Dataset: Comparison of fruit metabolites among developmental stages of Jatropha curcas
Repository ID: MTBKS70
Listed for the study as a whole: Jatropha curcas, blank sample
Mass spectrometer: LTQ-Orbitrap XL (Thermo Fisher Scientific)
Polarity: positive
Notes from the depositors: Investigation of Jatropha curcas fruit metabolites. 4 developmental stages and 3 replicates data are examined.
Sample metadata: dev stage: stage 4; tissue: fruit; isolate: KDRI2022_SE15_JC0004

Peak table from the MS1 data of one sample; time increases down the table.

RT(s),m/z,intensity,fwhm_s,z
543,175.020,5.3e4,25,-
543,253.092,5.2e4,21,-
543,224.077,5.2e4,17,-
543,175.027,5.0e4,19,-
543,577.089,4.9e4,25,-
543,594.115,4.5e4,19,-
547,906.429,1.3e5,39,-
547,1002.944,4.4e4,21,-
549,212.008,3.6e5,41,2
551,676.616,6.8e4,48,-
552,157.021,1.2e5,33,-
552,281.008,1.0e5,33,-
552,104.107,5.7e4,35,-
552,196.154,4.5e4,16,-
554,145.513,9.5e4,28,-
556,199.030,4.6e4,24,-
558,172.061,1.2e5,18,-
558,612.607,1.1e5,20,-
558,194.038,9.7e4,9,-
558,351.014,9.4e4,26,-
558,834.909,5.4e4,35,-
560,136.508,1.5e5,25,-
560,397.056,9.3e4,28,1
560,235.003,4.5e4,28,-
560,102.013,4.4e4,26,-
563,177.034,3.7e5,17,-
563,612.942,7.9e4,28,3
565,127.039,3.9e5,42,-
565,130.008,1.3e5,26,-
565,237.091,6.3e4,24,-
565,411.951,5.3e4,11,-
565,235.169,4.5e4,33,-
567,551.853,1.4e5,13,2
567,218.060,9.9e4,26,-
567,1139.653,8.5e4,21,-
567,221.024,8.2e4,24,-
567,235.175,4.7e4,51,-
567,415.198,4.4e4,15,-
569,177.034,4.0e5,9,-
569,134.987,1.8e5,22,-
569,1146.755,1.8e5,28,1
569,309.022,1.5e5,22,-
569,119.107,9.0e4,258,-
569,179.013,8.5e4,21,-
569,1123.679,7.7e4,33,-
569,444.171,6.1e4,11,-
569,132.004,5.9e4,28,-
569,223.058,5.6e4,19,-
569,312.980,4.8e4,20,-
569,181.011,4.5e4,17,-
569,143.040,4.4e4,28,-
571,146.093,2.6e5,8,-
571,201.993,1.4e5,26,-
571,1118.723,1.3e5,33,1
571,204.027,1.1e5,22,-
571,141.959,9.7e4,22,-
571,607.208,8.7e4,9,1
571,176.032,6.9e4,24,-
571,182.985,6.4e4,26,-
571,106.992,5.6e4,22,-
571,120.024,5.3e4,24,-
571,624.235,5.2e4,8,-
571,121.125,4.4e4,21,-
573,177.039,2.3e5,8,-
573,356.119,2.2e5,8,-
573,339.092,9.7e4,8,-
573,219.134,6.8e4,9,-
573,125.986,5.5e4,21,-
575,348.070,3.4e5,9,-
575,137.059,2.5e5,5,-
575,263.087,2.0e5,5,-
575,322.150,1.7e5,5,-
575,286.150,1.6e5,7,-
575,269.123,1.5e5,7,-
575,307.024,1.4e5,8,-
575,222.097,1.2e5,9,-
575,107.070,1.1e5,7,-
575,239.112,1.0e5,11,-
575,220.118,9.8e4,7,-
575,159.113,9.4e4,13,-
575,162.113,9.3e4,6,-
575,256.139,8.5e4,7,-
575,307.079,5.7e4,7,-
575,129.055,5.6e4,14,-
575,144.066,4.4e4,11,-
577,218.102,4.0e5,7,-
577,247.129,2.6e5,5,-
577,117.055,2.2e5,7,-
577,206.066,1.4e5,22,-
577,192.087,1.1e5,7,-
577,147.065,1.0e5,7,-
577,124.039,1.0e5,5,-
577,187.108,7.1e4,7,-
577,174.076,6.6e4,14,-
577,428.576,6.2e4,9,-
577,177.087,4.6e4,7,-
578,187.024,4.0e5,9,-
578,242.990,2.0e5,7,-
578,169.013,1.7e5,5,-
578,205.034,1.6e5,5,-
578,797.257,1.1e5,5,-
578,328.089,1.1e5,7,-
578,250.092,9.4e4,7,-
578,113.023,8.7e4,9,-
578,176.128,8.5e4,5,-
578,227.016,7.5e4,9,-
578,360.140,5.5e4,7,-
578,364.117,4.5e4,7,-
580,173.056,3.9e5,7,-
580,423.017,2.2e5,10,-
580,274.092,1.9e5,10,-
580,210.066,1.3e5,8,-
580,346.125,1.2e5,8,-
580,906.931,1.1e5,16,-
580,407.031,9.4e4,16,-
580,807.063,8.2e4,9,-
580,160.061,7.5e4,16,-
580,289.060,7.0e4,5,-
580,817.032,6.8e4,14,-
580,193.030,6.2e4,7,-
580,253.092,6.1e4,10,-
580,193.039,5.8e4,9,-
580,175.020,5.5e4,7,-
580,365.083,5.0e4,8,-
580,594.115,4.6e4,7,-
582,407.043,5.2e5,10,1
582,404.035,5.2e5,10,1
582,129.018,4.0e5,10,-
582,176.027,3.0e5,10,1
582,157.013,3.0e5,10,-
582,402.088,2.9e5,10,1
582,438.981,2.8e5,14,1
582,500.048,2.3e5,10,2
582,621.053,1.5e5,10,-
582,599.058,1.4e5,12,1
582,404.537,1.2e5,10,2
582,437.973,1.0e5,16,-
582,786.143,9.2e4,7,-
582,596.062,8.0e4,9,-
582,791.085,6.2e4,9,-
582,321.093,5.7e4,10,-
582,799.105,4.7e4,7,-
582,409.008,4.4e4,9,-
583,188.092,3.3e5,20,1
583,793.074,2.2e5,10,1
583,631.008,1.3e5,10,-
583,206.012,1.0e5,14,-
583,703.092,8.1e4,7,-
583,139.003,7.8e4,10,-
583,429.026,6.3e4,12,-
583,985.102,5.6e4,9,-
585,206.102,2.5e5,18,-
585,906.429,1.3e5,16,-
585,136.508,1.0e5,21,-
585,615.035,9.7e4,14,-
585,204.019,5.3e4,20,-
585,394.171,4.9e4,18,-
587,212.008,3.3e5,18,2
589,127.039,3.3e5,19,-
589,281.008,9.5e4,13,-
589,612.607,9.2e4,13,3
589,383.145,7.2e4,11,-
589,235.175,4.6e4,63,-
589,423.008,4.4e4,16,-
590,177.034,3.7e5,9,-
590,309.022,1.7e5,13,-
590,157.021,1.5e5,9,-
590,397.056,7.9e4,11,-
590,235.003,4.6e4,9,-
592,207.134,1.0e5,12,-
592,351.014,7.5e4,13,-
594,130.050,3.7e5,8,-
594,116.071,4.7e4,33,-
596,811.919,3.8e5,577,-
596,176.055,9.3e4,19,-
596,158.081,6.3e4,14,-
598,607.265,6.6e4,72,-
600,246.145,4.7e4,10,-
602,215.139,1.4e5,17,-
602,134.534,4.7e4,8,-
604,177.034,4.6e5,12,-
604,259.092,1.0e5,12,-
604,1140.656,7.9e4,128,-
604,246.019,6.0e4,17,-
604,264.048,5.7e4,12,-
604,541.615,5.7e4,97,-
604,256.139,4.6e4,10,-
606,154.086,5.0e5,12,1
606,137.060,1.4e5,10,-
606,812.420,1.1e5,529,-
608,206.045,5.3e4,16,-
610,224.055,3.3e5,12,1
610,386.108,1.8e5,12,1
610,403.135,1.8e5,12,1
610,424.064,5.5e4,12,-
612,234.061,8.9e4,18,-
614,551.351,1.8e5,421,-
614,357.045,1.2e5,18,1
614,206.066,7.5e4,14,-
616,188.092,2.7e5,8,1
618,177.034,5.0e5,21,-
618,174.076,2.2e5,17,-
618,201.993,1.5e5,121,-
618,297.058,9.9e4,143,-
618,255.232,9.0e4,467,-
618,415.198,6.1e4,14,-
620,206.102,3.1e5,14,1
620,170.081,1.1e5,14,-
620,176.055,8.2e4,14,-
620,204.992,6.1e4,60,-
622,127.039,3.3e5,8,-
622,162.071,6.3e4,124,-
622,235.175,6.2e4,20,-
622,578.597,5.8e4,12,-
622,251.160,5.4e4,12,-
624,328.321,1.4e5,134,-
624,186.076,8.6e4,62,-
624,125.986,8.5e4,117,-
624,314.269,4.9e4,63,-
625,1147.757,1.4e5,126,-
625,221.024,8.5e4,100,-
627,219.134,6.8e4,27,-
627,132.102,6.1e4,20,-
629,259.092,7.6e4,10,-
629,264.048,5.4e4,12,-
631,391.284,2.8e5,1827,-
631,308.081,6.5e4,16,-
631,235.175,6.1e4,39,-
633,120.024,7.5e4,97,-
633,613.159,5.4e4,12,-
637,150.014,5.5e4,61,-
637,154.050,5.2e4,14,-
639,132.004,9.8e4,117,-
639,1148.761,5.6e4,113,-
639,437.345,4.8e4,132,-
641,181.011,7.4e4,96,-
641,234.061,6.5e4,12,-
641,196.046,4.7e4,31,-
645,174.076,1.4e5,16,-
645,182.985,9.3e4,149,-
645,563.933,7.0e4,55,-
647,141.959,1.3e5,132,-
647,171.040,5.0e4,10,-
649,394.170,9.9e4,12,-
649,208.191,6.9e4,160,-
649,247.081,5.8e4,10,-
649,444.171,5.4e4,16,-
651,134.987,2.8e5,64,-
651,818.412,2.8e5,526,-
651,1146.754,2.0e5,111,-
651,357.045,6.2e4,14,-
651,578.597,5.9e4,8,-
651,553.595,5.7e4,86,-
651,265.092,4.4e4,12,-
653,563.330,4.6e4,43,-
655,195.063,1.0e5,172,-
657,134.987,2.6e5,77,-
657,235.175,6.3e4,37,-
657,235.186,5.6e4,18,-
658,106.992,6.8e4,100,-
658,281.247,5.5e4,134,-
658,207.985,5.2e4,94,-
660,195.088,1.8e5,955,-
660,564.268,6.5e4,33,-
664,177.034,5.2e5,14,-
664,103.095,2.3e5,1491,-
664,219.134,1.1e5,14,-
664,166.036,7.7e4,625,-
664,297.242,6.1e4,428,-
664,269.247,5.0e4,43,-
666,223.058,1.3e5,253,-
668,251.034,6.7e4,106,-
670,176.055,1.1e5,12,-
670,300.119,4.9e4,8,-
670,578.597,4.4e4,28,-
672,283.263,2.7e5,658,-
672,394.171,1.6e5,14,1
672,392.288,9.1e4,607,-
672,250.153,8.3e4,18,2
672,179.070,5.7e4,20,-
674,834.909,8.0e4,70,-
674,118.086,6.2e4,16,-
676,207.044,1.5e5,14,-
676,1139.652,1.1e5,138,-
676,237.091,7.3e4,119,-
676,411.951,6.4e4,39,-
676,300.290,5.5e4,132,-
678,223.021,6.4e4,18,-
678,253.068,4.4e4,14,-
680,188.092,1.6e5,12,-
680,206.102,1.2e5,12,-
682,553.261,6.8e4,28,-
682,319.067,6.1e4,24,-
684,171.029,9.0e4,12,-
684,411.700,8.6e4,18,-
684,284.266,6.5e4,398,-
686,219.050,1.0e5,30,-
686,254.087,1.0e5,34,-
686,206.066,7.4e4,12,-
686,350.090,7.1e4,22,-
686,329.139,5.9e4,90,-
688,282.118,1.4e5,34,1
688,190.995,5.1e4,132,-
690,176.055,1.0e5,14,-
692,196.047,2.2e5,10,-
692,235.175,6.0e4,31,-
696,177.034,4.7e5,15,-
696,190.071,4.7e4,12,-
698,139.050,1.5e5,12,-
698,129.055,5.0e4,20,-
700,307.102,1.9e5,10,1
700,342.139,1.8e5,11,1
700,147.065,8.8e4,15,-
700,280.139,5.2e4,8,-
702,229.155,3.6e5,59,1
702,166.072,5.3e4,11,-
702,179.091,4.9e4,11,-
704,182.081,2.8e5,6,-
704,284.134,1.1e5,7,-
704,739.251,6.5e4,6,-
706,452.225,1.7e5,7,-
706,212.092,1.0e5,9,-
706,325.685,6.4e4,6,-
707,374.145,1.3e5,7,-
707,202.144,5.6e4,9,-
709,101.023,4.9e4,15,-
709,263.016,4.4e4,13,-
709,307.097,4.4e4,17,-
711,230.024,2.6e5,13,-
711,249.055,2.1e5,17,-
711,279.029,1.4e5,9,-
711,165.055,1.2e5,13,-
711,321.076,9.5e4,11,-
711,207.008,7.6e4,15,-
711,532.187,7.0e4,38,1
711,188.997,5.7e4,13,-
711,235.021,5.7e4,17,-
713,309.118,2.6e5,12,-
713,161.081,1.6e5,21,1
713,344.155,1.1e5,13,-
713,248.034,8.9e4,13,-
713,170.045,7.6e4,21,-
713,291.107,6.4e4,10,-
713,227.139,5.5e4,15,-
715,188.055,4.1e5,21,1
715,127.039,2.4e5,10,-
715,247.165,1.4e5,10,-
715,260.161,1.1e5,8,-
715,143.070,9.9e4,15,-
715,548.182,4.6e4,15,-
719,177.034,4.4e5,15,-
719,193.132,4.1e5,10,2
719,517.176,1.1e5,13,-
719,247.129,1.0e5,10,-
719,181.011,6.4e4,129,-
719,175.060,4.8e4,59,-
723,262.038,2.5e5,11,1
723,233.150,1.5e5,9,-
725,446.152,2.5e5,7,-
725,165.055,2.2e5,9,-
725,318.101,1.0e5,9,-
725,242.158,8.8e4,37,-
725,136.076,7.7e4,7,-
728,300.108,1.8e5,15,1
728,304.187,1.2e5,9,-
728,161.597,8.7e4,7,-
728,462.161,7.0e4,11,-
728,132.099,6.5e4,9,-
728,235.175,5.4e4,18,-
730,704.224,2.8e5,30,1
730,669.187,6.4e4,26,-
730,687.198,5.4e4,26,-
730,138.055,4.4e4,15,-
732,221.150,2.3e5,11,-
732,365.108,2.3e5,30,1
732,517.176,1.7e5,9,-
732,534.203,1.5e5,7,1
732,130.086,1.2e5,17,-
732,223.634,1.1e5,9,-
732,228.008,9.2e4,20,-
732,251.052,6.4e4,19,-
732,214.048,5.6e4,15,-
732,315.071,5.5e4,11,-
732,325.113,5.2e4,15,-
732,246.055,5.0e4,17,-
732,253.068,4.4e4,11,-
734,127.039,2.5e5,17,-
734,207.044,1.4e5,11,-
734,288.155,6.8e4,11,-
734,236.113,4.7e4,18,-
736,350.090,1.5e5,22,1
736,230.081,1.3e5,8,-
736,174.076,5.4e4,72,-
738,649.218,1.1e5,13,1
738,159.113,1.0e5,9,-
738,512.161,9.9e4,8,1
738,205.029,6.2e4,11,-
739,307.102,1.8e5,18,-
739,342.139,1.7e5,17,1
739,306.100,5.4e4,18,-
